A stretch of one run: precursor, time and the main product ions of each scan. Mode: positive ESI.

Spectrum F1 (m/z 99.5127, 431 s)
78.9985 (35),
81.9618 (7),
85.0225 (9),
87.0050 (53),
88.0030 (38),
96.0078 (9),
97.0105 (100),
97.1144 (9)

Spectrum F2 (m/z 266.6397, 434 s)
83.0852 (20),
100.9953 (22),
124.9999 (25),
180.9563 (36),
184.0733 (100),
210.9739 (20),
225.9216 (20),
242.9732 (31),
244.0365 (25),
252.9237 (29)

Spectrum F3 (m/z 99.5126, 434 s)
77.9940 (14),
78.9979 (11),
83.9988 (8),
87.0097 (10),
88.0045 (35),
89.0039 (10),
96.0088 (45),
97.0103 (100),
98.0008 (20)

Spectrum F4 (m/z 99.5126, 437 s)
83.9997 (11),
84.9467 (3),
87.0027 (11),
87.0482 (17),
87.9872 (14),
88.0052 (21),
89.0009 (34),
97.0087 (100),
98.0101 (11)

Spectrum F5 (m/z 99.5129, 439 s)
77.9945 (17),
79.0005 (24),
83.9989 (25),
87.0055 (27),
88.0045 (76),
88.9999 (22),
92.9453 (11),
93.0030 (12),
97.0101 (100),
98.0082 (34)

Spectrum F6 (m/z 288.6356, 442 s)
86.0972 (54),
102.0922 (21),
104.1065 (43),
124.9996 (52),
143.0003 (27),
181.0240 (22),
184.0741 (100),
240.1005 (86),
256.0076 (38),
256.0934 (24)

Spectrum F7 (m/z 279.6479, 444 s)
86.0969 (13),
112.9898 (8),
118.9188 (8),
119.0116 (9),
124.9979 (24),
154.9448 (12),
162.9460 (17),
180.9576 (11),
184.0753 (38),
240.1016 (100)

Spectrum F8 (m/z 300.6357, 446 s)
86.0980 (19),
104.1077 (17),
124.9994 (21),
140.9800 (9),
169.0163 (11),
178.9861 (10),
184.0735 (100),
240.1007 (22),
258.1138 (11),
291.1282 (18)

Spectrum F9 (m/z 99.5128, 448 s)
77.9983 (8),
78.9986 (14),
87.0060 (12),
88.0036 (55),
89.0008 (9),
96.0106 (3),
97.0097 (100),
98.0077 (9)

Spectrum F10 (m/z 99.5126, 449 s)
77.9992 (8),
80.9902 (9),
87.0035 (16),
88.0039 (49),
89.0050 (9),
93.0028 (8),
96.0101 (17),
97.0094 (100),
98.0075 (31)

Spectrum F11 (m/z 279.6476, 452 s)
104.1081 (53),
112.9912 (25),
118.9203 (17),
125.0009 (17),
136.9305 (30),
162.9447 (29),
180.9575 (16),
184.0740 (100),
240.1018 (34),
271.1456 (16)

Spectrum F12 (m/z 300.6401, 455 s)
86.0950 (30),
104.1085 (24),
171.0059 (25),
177.0204 (27),
184.0766 (100),
240.1027 (62),
256.0041 (24),
291.1269 (50),
294.1177 (24),
299.1305 (23)

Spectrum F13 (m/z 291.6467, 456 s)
86.0973 (27),
107.0827 (26),
112.9914 (27),
118.9241 (24),
181.1019 (26),
184.0732 (100),
205.0665 (39),
223.0724 (32),
240.0116 (24),
253.1092 (29)

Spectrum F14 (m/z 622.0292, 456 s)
104.1093 (8),
289.9461 (8),
335.0815 (8),
361.2726 (23),
362.2740 (12),
477.9826 (8),
540.0067 (18),
619.2467 (7),
620.2831 (7),
622.0319 (100)

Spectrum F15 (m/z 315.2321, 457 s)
131.0877 (39),
143.0884 (60),
167.0841 (31),
185.1322 (36),
187.0384 (33),
213.1665 (27),
240.0985 (100),
241.1010 (27),
241.1920 (36),
265.1960 (28)

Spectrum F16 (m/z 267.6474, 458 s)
86.0967 (29),
104.1064 (20),
112.9918 (13),
118.9205 (13),
124.9981 (16),
162.9449 (10),
180.9562 (13),
184.0740 (100),
185.0772 (13),
240.0982 (53)

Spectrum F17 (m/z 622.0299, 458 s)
184.0729 (8),
227.9267 (7),
267.9424 (7),
305.9672 (7),
317.0650 (9),
393.9651 (11),
540.0070 (9),
619.2424 (8),
620.2581 (8),
622.0304 (100)

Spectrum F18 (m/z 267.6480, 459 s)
86.0949 (19),
124.9992 (12),
136.9302 (13),
162.9493 (15),
180.9601 (18),
181.0289 (14),
184.0727 (100),
185.0723 (14),
240.1004 (61),
241.0971 (10)

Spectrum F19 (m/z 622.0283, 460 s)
104.1088 (9),
184.0734 (8),
229.9234 (11),
241.9434 (7),
245.9336 (6),
361.2797 (5),
540.0082 (11),
558.0142 (6),
619.2062 (5),
622.0314 (100)

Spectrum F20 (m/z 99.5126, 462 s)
77.9998 (9),
79.0003 (15),
79.9984 (7),
87.0030 (8),
88.0050 (74),
96.0095 (7),
97.0089 (100),
97.0292 (7),
98.0064 (38)

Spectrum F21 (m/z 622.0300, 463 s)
245.9378 (8),
267.9445 (8),
307.9488 (7),
361.2692 (12),
413.9966 (6),
477.9732 (7),
540.0054 (29),
541.0108 (7),
558.0085 (7),
622.0260 (100)

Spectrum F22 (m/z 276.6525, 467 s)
85.1002 (52),
104.1059 (73),
154.9418 (63),
184.0737 (95),
196.9334 (53),
206.9266 (53),
234.9606 (58),
241.9903 (56),
256.0250 (100),
268.1545 (61)

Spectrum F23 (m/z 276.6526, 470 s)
86.0953 (35),
95.0877 (49),
101.0964 (42),
135.0856 (57),
147.0640 (37),
184.0715 (100),
185.0842 (51),
240.0988 (47),
256.0102 (95),
272.9973 (67)

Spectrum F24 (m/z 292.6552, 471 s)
104.1063 (100),
112.9908 (39),
118.9213 (24),
162.9484 (29),
166.0646 (28),
167.0429 (49),
184.0720 (77),
240.1009 (49),
256.0067 (21),
284.1521 (45)

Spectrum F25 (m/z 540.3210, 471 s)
86.0973 (8),
104.1079 (74),
124.9994 (29),
184.0735 (100),
404.4913 (6),
449.1951 (6),
478.3306 (7),
507.4826 (6),
510.7882 (6),
540.3218 (97)

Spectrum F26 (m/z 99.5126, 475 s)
79.0178 (10),
82.9967 (7),
84.9948 (10),
88.0048 (88),
89.0010 (10),
97.0102 (100),
98.0042 (12)

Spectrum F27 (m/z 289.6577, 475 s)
104.1085 (23),
111.1153 (21),
124.9999 (24),
184.0749 (34),
209.0719 (15),
209.9093 (14),
240.1041 (100),
258.0005 (15),
266.7542 (17),
272.9815 (14)

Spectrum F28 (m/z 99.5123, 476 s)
79.0712 (8),
79.9987 (14),
83.9967 (6),
88.0041 (29),
96.0086 (33),
97.0097 (100),
98.0048 (18)

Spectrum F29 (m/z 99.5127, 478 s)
78.0013 (17),
78.9982 (27),
79.9953 (12),
82.9991 (7),
87.0032 (20),
88.0045 (78),
89.0009 (11),
97.0101 (100),
97.8572 (5),
98.0089 (32)

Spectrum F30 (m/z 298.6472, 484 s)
123.1217 (81),
158.0430 (51),
162.9475 (86),
202.8746 (100),
214.9194 (51),
215.1711 (60),
248.7408 (53),
252.9726 (54),
253.9029 (85),
281.1312 (56)

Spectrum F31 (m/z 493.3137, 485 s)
100.1103 (1),
104.1076 (19),
125.0004 (4),
171.0692 (1),
184.0741 (39),
185.0786 (1),
432.9731 (1),
478.3209 (2),
479.3450 (1),
493.3145 (100)

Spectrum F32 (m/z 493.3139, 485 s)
86.0959 (5),
104.1068 (10),
124.9990 (2),
166.0623 (3),
184.0745 (36),
281.2570 (2),
381.1890 (2),
478.3218 (2),
491.2817 (2),
493.3156 (100)

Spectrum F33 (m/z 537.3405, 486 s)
169.9913 (3),
180.9587 (3),
186.0904 (6),
196.0056 (4),
215.0889 (5),
259.1076 (5),
450.2764 (3),
477.3248 (3),
498.4942 (8),
537.3414 (100)

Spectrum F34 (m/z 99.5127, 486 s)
77.9988 (16),
79.0004 (17),
80.9748 (12),
85.0117 (17),
87.0007 (13),
88.0045 (74),
89.0006 (12),
97.0102 (100),
98.0101 (52)

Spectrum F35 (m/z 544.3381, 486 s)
86.0586 (15),
104.1052 (50),
137.0574 (16),
146.9836 (17),
184.0750 (68),
485.2613 (53),
486.2652 (26),
498.4941 (24),
507.4996 (22),
544.3329 (100)

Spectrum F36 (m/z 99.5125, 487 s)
77.9970 (9),
78.9989 (20),
79.9944 (11),
83.9771 (11),
87.0051 (16),
88.0041 (100),
88.0263 (16),
96.0081 (16),
97.0098 (67),
98.0051 (28)

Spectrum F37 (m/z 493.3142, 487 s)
86.0990 (6),
104.1080 (24),
115.9679 (4),
184.0728 (100),
185.0739 (11),
230.9941 (5),
313.2788 (6),
434.0567 (4),
478.3238 (5),
493.3103 (86)

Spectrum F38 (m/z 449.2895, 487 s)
85.0261 (6),
115.9707 (8),
162.1272 (5),
184.0745 (9),
349.2495 (7),
399.1297 (6),
411.3278 (12),
419.7431 (6),
447.2605 (7),
449.2909 (100)

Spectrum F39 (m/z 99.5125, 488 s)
78.9987 (12),
79.9976 (5),
83.9969 (5),
86.9998 (6),
88.0051 (34),
89.0008 (15),
96.0146 (6),
96.9901 (5),
97.0101 (100),
98.0086 (25)

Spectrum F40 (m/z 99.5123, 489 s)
78.9996 (35),
80.8920 (7),
83.9964 (7),
86.0201 (10),
87.0068 (29),
87.9911 (8),
88.0047 (48),
93.0020 (10),
97.0095 (100),
98.0047 (19)

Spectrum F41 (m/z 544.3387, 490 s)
86.0956 (21),
104.1083 (77),
178.9859 (17),
184.0728 (94),
339.2927 (21),
485.2691 (42),
498.4920 (35),
507.4994 (43),
542.3423 (26),
544.3338 (100)

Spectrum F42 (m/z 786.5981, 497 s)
104.1052 (5),
124.9992 (6),
154.9986 (3),
184.0734 (100),
185.0782 (6),
186.0552 (3),
286.8020 (3),
462.2003 (3),
587.3845 (4),
786.6004 (15)

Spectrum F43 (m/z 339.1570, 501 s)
116.9756 (50),
155.0368 (32),
259.1071 (36),
275.1236 (46),
275.1575 (43),
295.1180 (31),
301.1432 (35),
311.1396 (95),
316.1475 (100),
334.1532 (34)

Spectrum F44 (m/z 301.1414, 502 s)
93.8923 (10),
109.0994 (10),
161.1315 (10),
161.9969 (10),
237.1806 (12),
245.0786 (10),
265.0222 (12),
273.9231 (11),
299.1710 (14),
301.1414 (100)

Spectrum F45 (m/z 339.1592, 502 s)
116.9739 (28),
130.9990 (34),
174.9899 (41),
184.9913 (30),
275.1489 (27),
293.1315 (59),
311.1354 (100),
316.1403 (89),
317.1461 (47),
318.1316 (31)

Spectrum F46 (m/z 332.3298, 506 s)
91.0530 (47),
116.0148 (12),
117.0702 (17),
135.0170 (13),
152.9527 (11),
201.0580 (12),
240.2681 (27),
253.2943 (12),
309.8658 (12),
332.3300 (100)

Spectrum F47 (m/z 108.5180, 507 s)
77.9974 (18),
85.0064 (15),
86.0081 (15),
87.0055 (50),
88.0034 (16),
96.0102 (100),
96.9674 (13),
97.0103 (11),
106.0160 (28),
107.0138 (31)

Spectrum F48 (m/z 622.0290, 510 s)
245.9344 (12),
287.9445 (7),
289.9427 (6),
314.0328 (5),
331.9494 (9),
540.0047 (12),
558.0106 (5),
619.3815 (6),
620.4662 (5),
622.0287 (100)

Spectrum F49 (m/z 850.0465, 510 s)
84.0835 (23),
175.9912 (24),
184.0721 (28),
245.9330 (19),
247.9269 (16),
478.3160 (15),
552.3367 (16),
729.6618 (15),
808.0035 (100),
809.0051 (33)

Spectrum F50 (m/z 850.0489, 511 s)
104.1075 (26),
123.0822 (12),
135.0604 (11),
153.0036 (11),
184.0716 (32),
299.9238 (13),
675.9905 (15),
808.0073 (100),
815.2351 (15),
850.0560 (20)

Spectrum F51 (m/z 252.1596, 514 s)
129.0731 (12),
131.9780 (9),
156.9862 (9),
192.1233 (13),
201.8701 (12),
235.1610 (14),
236.1186 (10),
248.8694 (9),
249.9116 (9),
252.1603 (100)

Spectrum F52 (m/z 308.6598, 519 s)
85.1020 (61),
104.1114 (33),
174.0311 (36),
184.0692 (55),
214.9349 (47),
240.1017 (100),
256.0030 (82),
256.0285 (53),
258.8642 (45),
291.1696 (63)

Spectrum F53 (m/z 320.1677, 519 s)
184.0729 (100),
228.9773 (27),
240.1006 (88),
256.0286 (65),
267.2753 (34),
291.1731 (47),
296.1288 (30),
299.6720 (46),
300.1862 (35),
314.0287 (38)

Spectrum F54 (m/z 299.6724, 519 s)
81.0687 (34),
85.1053 (46),
104.1069 (37),
112.9913 (52),
124.9982 (43),
184.0764 (100),
228.9777 (32),
282.1607 (58),
291.1720 (91),
299.6749 (70)

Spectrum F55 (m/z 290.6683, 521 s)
139.1199 (29),
174.9891 (25),
180.9560 (33),
184.0767 (100),
192.9597 (25),
197.1477 (22),
240.0985 (23),
256.0057 (30),
272.9910 (45),
282.1684 (23)

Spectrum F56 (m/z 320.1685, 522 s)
81.0693 (81),
154.9373 (72),
184.0741 (65),
189.1635 (75),
223.9931 (64),
240.1035 (92),
241.0989 (86),
301.1584 (88),
314.0318 (70),
316.0258 (100)

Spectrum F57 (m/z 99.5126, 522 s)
79.0001 (16),
79.9952 (4),
87.0057 (8),
88.0038 (70),
89.0038 (12),
93.0012 (4),
94.0311 (5),
96.0116 (7),
97.0104 (100),
98.0070 (28)

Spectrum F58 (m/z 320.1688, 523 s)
131.0849 (48),
197.8570 (51),
226.0189 (68),
240.1035 (100),
241.9897 (49),
256.0159 (52),
282.0069 (47),
291.1772 (100),
309.6700 (51),
311.0150 (57)

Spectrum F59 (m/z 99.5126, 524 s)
77.9980 (2),
78.9995 (18),
87.0049 (6),
88.0046 (28),
88.0431 (3),
89.0021 (8),
93.9946 (2),
96.0082 (4),
97.0097 (100),
98.0057 (11)

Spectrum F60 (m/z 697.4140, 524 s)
184.0735 (10),
248.9129 (2),
271.1232 (3),
431.2261 (2),
573.0151 (2),
608.3143 (2),
657.2581 (3),
658.2625 (3),
694.4720 (2),
697.4139 (100)

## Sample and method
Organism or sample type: Homo sapiens
Instrument: maXis 4G
Preparation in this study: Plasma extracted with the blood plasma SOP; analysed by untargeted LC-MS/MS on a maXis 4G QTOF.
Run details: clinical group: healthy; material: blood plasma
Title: Nobel twin study blood plasma
